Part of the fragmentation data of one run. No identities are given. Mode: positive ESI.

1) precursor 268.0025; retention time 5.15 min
98.9840 [285]
139.0392 [184]
151.0754 [734]
161.0955 [70]
175.0739 [52]
177.0909 [562]
192.9946 [567]
194.9745 [100]
195.1017 [999]
207.0104 [59]
208.9897 [50]
236.9840 [243]

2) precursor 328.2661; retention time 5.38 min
53.9220 [15]
57.0700 [23]
59.0300 [18]
61.9129 [16]
64.0019 [18]
75.0261 [999]
89.0415 [39]
93.0364 [89]
98.9842 [673]
117.0729 [147]
186.1697 [18]
190.9330 [21]
208.8826 [32]
236.8771 [78]
242.2323 [23]
246.8627 [115]
260.1790 [24]
264.8714 [28]
286.2204 [170]

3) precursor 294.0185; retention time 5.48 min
67.0524 [12]
87.0075 [13]
111.0076 [23]
115.0390 [196]
129.0180 [191]
133.0493 [47]
139.0019 [40]
157.0494 [999]
158.0527 [23]
171.1376 [20]
181.0870 [12]
185.0444 [13]
223.0050 [25]
225.0204 [20]
241.0156 [17]
271.0274 [17]

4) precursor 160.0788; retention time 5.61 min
56.9425 [71]
72.9371 [124]
74.0420 [63]
74.9526 [16]
75.0260 [292]
90.9476 [16]
92.0525 [228]
93.0365 [17]
95.0853 [26]
97.9687 [261]
101.0596 [21]
113.9636 [999]
114.0910 [46]
114.9662 [25]
117.0700 [30]
117.9594 [18]
118.0317 [494]
127.9791 [75]
131.9740 [15]
133.0648 [77]
136.0423 [75]
141.9584 [138]

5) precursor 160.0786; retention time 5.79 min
55.9345 [13]
56.9424 [72]
72.9371 [137]
74.0421 [46]
74.9527 [13]
75.0260 [227]
89.0417 [16]
90.9476 [20]
92.0525 [184]
93.0365 [16]
95.0854 [12]
97.9686 [243]
101.0597 [22]
113.9636 [999]
114.0914 [35]
114.9657 [26]
117.0710 [17]
117.9595 [13]
118.0317 [354]
118.9423 [15]
127.9792 [65]
131.9746 [26]
133.0647 [59]
136.0422 [72]
141.9585 [104]
160.0777 [16]

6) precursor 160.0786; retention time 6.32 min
55.9345 [11]
56.9425 [76]
72.9371 [133]
74.0420 [35]
74.9526 [14]
75.0260 [183]
90.9477 [17]
92.0525 [152]
93.0364 [16]
95.0854 [12]
96.9609 [11]
97.9687 [249]
101.0595 [15]
113.9636 [999]
114.0910 [25]
114.9659 [26]
117.0720 [13]
118.0318 [300]
127.9792 [74]
128.9507 [14]
131.9740 [16]
133.0647 [51]
136.0424 [55]
141.9585 [133]
160.0779 [16]

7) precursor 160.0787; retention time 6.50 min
55.9345 [11]
56.9425 [70]
72.9371 [116]
74.0420 [43]
74.9527 [14]
75.0260 [248]
89.0416 [11]
90.9476 [14]
92.0525 [198]
93.0364 [26]
95.0854 [15]
97.9687 [227]
101.0598 [20]
113.9636 [999]
114.0913 [19]
114.9654 [34]
117.0711 [16]
118.0317 [356]
119.0311 [13]
127.9793 [70]
128.9506 [14]
131.9745 [24]
133.0646 [55]
136.0424 [69]
141.9585 [119]
160.0787 [14]

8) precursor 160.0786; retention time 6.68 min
55.9345 [14]
56.9424 [76]
72.9370 [119]
74.0419 [41]
74.9527 [11]
75.0260 [205]
90.9475 [16]
92.0525 [167]
93.0364 [14]
95.0856 [10]
96.9608 [12]
97.9686 [234]
101.0595 [25]
113.9635 [999]
114.0911 [23]
114.9653 [31]
117.0713 [16]
117.9594 [11]
118.0317 [311]
127.9792 [66]
128.9506 [13]
131.9739 [19]
133.0647 [49]
136.0423 [55]
141.9585 [124]
160.0784 [13]

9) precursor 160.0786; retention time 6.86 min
55.9345 [18]
56.9426 [71]
72.9370 [117]
74.0420 [57]
74.9526 [14]
75.0261 [310]
76.0255 [12]
89.0416 [16]
90.9475 [16]
92.0526 [280]
93.0366 [22]
95.0855 [19]
96.9609 [15]
97.9687 [270]
101.0597 [24]
113.9637 [999]
114.0912 [37]
114.9652 [22]
117.0714 [23]
118.0318 [507]
119.0318 [16]
127.9793 [79]
131.9743 [21]
133.0648 [74]
136.0423 [92]
141.9586 [121]

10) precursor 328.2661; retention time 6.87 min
75.0260 [999]
76.0254 [17]
84.0857 [15]
89.0414 [27]
93.0363 [78]
98.9841 [524]
107.0523 [18]
117.0728 [153]
123.0436 [39]
132.8300 [18]
139.0395 [28]
152.1652 [22]
207.9426 [21]
218.8677 [28]
242.2268 [19]
246.8624 [67]
286.2193 [94]
304.2298 [35]

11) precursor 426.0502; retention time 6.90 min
58.0418 [20]
80.0503 [21]
93.0194 [27]
111.1353 [26]
137.0597 [31]
154.1904 [22]
154.2024 [30]
192.9588 [44]
209.9608 [122]
210.9686 [304]
223.9758 [38]
227.9717 [43]
231.9893 [31]
232.9763 [771]
233.9842 [500]
246.9931 [108]
250.9874 [121]
297.9923 [130]
298.9972 [29]
314.9939 [95]
316.0017 [185]
325.9858 [313]
326.9939 [178]
343.9967 [999]
345.0030 [283]
351.2950 [29]

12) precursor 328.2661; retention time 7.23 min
75.0260 [999]
76.0252 [16]
76.0293 [17]
85.0488 [15]
89.0414 [19]
93.0364 [99]
98.9841 [543]
117.0728 [163]
208.8828 [26]
218.8672 [28]
227.8830 [18]
246.8629 [76]
264.8732 [33]
286.2181 [135]
304.2318 [30]

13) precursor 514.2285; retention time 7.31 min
50.9684 [14]
83.8857 [16]
137.0595 [103]
153.0182 [89]
161.0597 [36]
163.0755 [89]
239.1448 [17]
267.1011 [190]
281.1163 [240]
299.1274 [999]
300.1312 [85]

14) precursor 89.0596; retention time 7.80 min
61.0285 [999]
70.0651 [338]
72.0444 [654]
72.0806 [126]
89.0594 [70]

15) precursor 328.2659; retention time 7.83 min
54.9086 [14]
57.0701 [15]
75.0261 [999]
89.0416 [40]
91.0543 [16]
93.0365 [83]
98.9841 [563]
107.0067 [17]
117.0728 [180]
119.0490 [40]
123.0439 [22]
135.0441 [29]
137.0597 [125]
147.0441 [547]
148.0470 [134]
150.0674 [183]
162.1771 [19]
167.0698 [37]
246.8628 [42]
286.2199 [111]
304.2297 [44]
317.0269 [29]

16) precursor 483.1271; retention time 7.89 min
123.0441 [188]
137.0595 [999]
138.0630 [396]
149.0596 [47]
151.0758 [39]
153.0181 [314]
231.0659 [44]
233.0489 [34]
253.0501 [59]
265.0861 [36]
266.0893 [129]
267.0648 [189]
268.1046 [39]
283.0607 [45]
285.1132 [34]
295.0589 [271]
297.1099 [53]
298.1153 [255]
313.0692 [381]
325.0697 [188]
331.0801 [36]
345.0064 [38]

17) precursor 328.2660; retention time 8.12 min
75.0260 [999]
85.0052 [16]
89.0418 [25]
93.0366 [73]
98.9840 [499]
107.0490 [29]
117.0730 [148]
123.0441 [42]
124.8928 [16]
133.0652 [28]
135.0436 [24]
137.0596 [76]
147.0444 [22]
150.0672 [100]
161.0596 [23]
162.0669 [143]
286.2197 [98]
287.2193 [22]
297.0740 [155]
304.2301 [69]

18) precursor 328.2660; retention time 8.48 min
75.0260 [999]
89.0415 [36]
93.0364 [119]
98.9841 [636]
105.0340 [31]
117.0730 [127]
123.0441 [36]
137.0594 [98]
286.2198 [118]

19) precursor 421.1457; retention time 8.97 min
59.0529 [11]
64.0150 [13]
75.0259 [53]
90.9272 [10]
96.0648 [12]
107.0490 [999]
108.0527 [13]
118.0324 [13]
135.0441 [15]
137.0594 [119]
149.0449 [50]
149.0589 [14]
153.0553 [17]
165.0545 [75]
167.0704 [47]
177.0546 [113]
181.0502 [13]
195.0650 [245]
219.0646 [193]
231.0651 [65]
243.0641 [14]
261.0766 [17]
261.9258 [13]
271.0959 [101]
289.0784 [19]
301.1064 [28]
325.1050 [20]
337.1063 [59]
349.1072 [73]

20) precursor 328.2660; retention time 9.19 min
55.9866 [30]
75.0260 [999]
98.9842 [687]
101.8494 [40]
117.0730 [148]
142.0932 [53]
286.2194 [73]
290.9313 [51]

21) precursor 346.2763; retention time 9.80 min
75.0260 [999]
76.0255 [12]
80.0513 [10]
80.0564 [13]
89.0416 [20]
93.0364 [100]
117.0728 [157]
133.1097 [11]
137.0600 [26]
140.8309 [15]
161.0596 [13]
230.2118 [28]
241.0862 [14]
242.2292 [56]
260.2408 [16]
286.2191 [619]
287.2223 [60]
304.2293 [320]
304.2811 [17]
305.2329 [21]

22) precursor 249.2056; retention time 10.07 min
57.0700 [45]
59.0494 [254]
74.0427 [11]
79.0543 [17]
107.9385 [12]
118.0777 [251]
119.0808 [13]
131.9392 [12]
133.0649 [13]
133.1012 [48]
147.1162 [13]
160.1064 [12]
160.1243 [26]
161.0960 [999]
162.0992 [62]
176.1198 [62]
188.8341 [12]

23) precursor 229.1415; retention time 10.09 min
57.0698 [76]
67.0540 [71]
81.0699 [88]
83.0854 [76]
95.0854 [161]
101.9645 [85]
109.1012 [151]
123.0800 [97]
127.0740 [77]
135.1179 [81]
145.9545 [109]
147.1163 [140]
172.0096 [82]
175.1490 [76]
195.1391 [123]
229.1405 [999]

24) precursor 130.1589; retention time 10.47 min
68.9934 [42]
72.9370 [46]
74.0962 [13]
75.0260 [16]
77.9986 [121]
82.9964 [24]
84.0806 [37]
85.0065 [14]
87.0039 [88]
89.0596 [30]
94.0117 [13]
111.9682 [46]
112.9666 [87]
113.9635 [999]
114.9656 [23]
127.9791 [92]
130.1588 [79]

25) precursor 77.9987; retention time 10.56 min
51.8475 [52]
61.0107 [329]
62.0185 [90]
63.9978 [999]
73.9021 [65]

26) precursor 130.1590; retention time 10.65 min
68.9934 [46]
72.9370 [45]
75.0259 [12]
77.9986 [126]
82.9964 [24]
84.0807 [35]
85.0065 [16]
87.0039 [88]
89.0596 [23]
94.0118 [13]
97.9687 [11]
111.9682 [46]
112.9666 [69]
113.9635 [999]
114.9656 [24]
127.9791 [101]
130.1589 [61]

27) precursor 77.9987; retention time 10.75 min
51.6237 [40]
52.8368 [38]
60.3247 [45]
61.0107 [269]
62.0182 [49]
63.9978 [999]
67.3002 [46]

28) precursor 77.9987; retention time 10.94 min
61.0107 [390]
63.9978 [999]
70.0472 [44]

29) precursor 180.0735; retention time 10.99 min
56.9424 [58]
72.9370 [106]
95.0490 [15]
95.9732 [19]
96.9717 [51]
97.9687 [330]
98.9612 [60]
98.9840 [26]
99.9347 [15]
100.9567 [43]
111.9681 [35]
112.9664 [39]
113.9635 [999]
116.9718 [18]
123.0440 [20]
127.9793 [65]
139.9876 [43]
140.9509 [47]
140.9617 [38]
141.9585 [376]
141.9828 [21]
159.9690 [15]

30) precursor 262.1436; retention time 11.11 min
53.9328 [19]
57.0700 [79]
75.0260 [999]
76.0254 [33]
89.0415 [49]
93.0364 [150]
112.9674 [21]
113.9636 [248]
161.0958 [158]
166.9464 [37]
187.9819 [28]
189.0028 [109]
189.9609 [22]
234.0928 [96]
236.1091 [86]
244.0693 [25]
258.1507 [271]
259.1544 [33]
262.1433 [633]

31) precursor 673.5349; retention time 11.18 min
75.0261 [999]
89.0415 [57]
93.0367 [48]
107.0525 [14]
117.0731 [268]
158.0504 [13]
195.0807 [13]
206.8257 [11]
219.0833 [12]
286.2197 [202]
287.2251 [14]
304.2305 [59]
310.0681 [15]
316.1614 [14]
328.2650 [88]
360.2398 [16]
397.8833 [13]

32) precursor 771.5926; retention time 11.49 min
72.9613 [20]
75.0258 [29]
78.9103 [20]
149.0447 [459]
167.0553 [79]
205.8509 [19]
286.2198 [88]
328.2655 [142]
343.3108 [21]
360.2374 [999]
361.2390 [153]
670.8078 [25]

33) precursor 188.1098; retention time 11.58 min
57.0702 [28]
69.0447 [999]
70.0480 [22]
75.0260 [404]
77.0217 [41]
82.0650 [27]
95.0319 [35]
102.0364 [61]
105.9538 [68]
106.9044 [256]
145.0588 [295]
146.9802 [62]
147.9311 [238]
169.0955 [37]
173.0836 [44]
188.1077 [68]

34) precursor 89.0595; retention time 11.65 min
58.0861 [335]
61.0283 [875]
70.0649 [999]
72.0442 [966]
72.0805 [628]

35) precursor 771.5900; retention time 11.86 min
75.0260 [54]
149.0447 [473]
150.0447 [16]
151.0244 [11]
167.0557 [57]
264.2224 [11]
268.8988 [10]
286.2192 [69]
304.2308 [16]
306.9724 [11]
328.2657 [125]
329.2704 [13]
360.2375 [999]
361.2388 [125]
385.0940 [11]
611.1334 [11]

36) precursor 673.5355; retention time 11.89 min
75.0260 [999]
89.0415 [40]
93.0366 [64]
107.0525 [10]
117.0729 [333]
286.2193 [200]
287.2228 [18]
304.2296 [100]
328.2661 [91]
360.2398 [16]

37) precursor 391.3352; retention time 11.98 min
75.0260 [756]
117.0729 [141]
149.0229 [999]
286.2200 [344]
304.2310 [82]

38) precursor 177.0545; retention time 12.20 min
83.9451 [56]
118.0320 [63]
120.0809 [211]
149.0232 [999]

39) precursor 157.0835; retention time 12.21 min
54.7435 [21]
60.2639 [24]
102.0914 [128]
123.0749 [35]
157.0835 [999]

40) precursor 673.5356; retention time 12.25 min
75.0260 [999]
76.0256 [15]
89.0416 [40]
93.0366 [62]
107.0520 [13]
116.0524 [13]
117.0729 [325]
286.2194 [189]
287.2239 [16]
304.2300 [86]
328.2659 [83]
329.2698 [13]

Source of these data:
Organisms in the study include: Aspergillaceae sp., Meruliaceae sp.
MS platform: Q Exactive Plus
Study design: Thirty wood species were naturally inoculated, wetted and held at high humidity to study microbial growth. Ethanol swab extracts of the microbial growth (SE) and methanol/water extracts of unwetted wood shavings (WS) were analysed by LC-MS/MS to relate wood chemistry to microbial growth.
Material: unwetted wood shavings
Extract: 50/50 methanol/water
Study: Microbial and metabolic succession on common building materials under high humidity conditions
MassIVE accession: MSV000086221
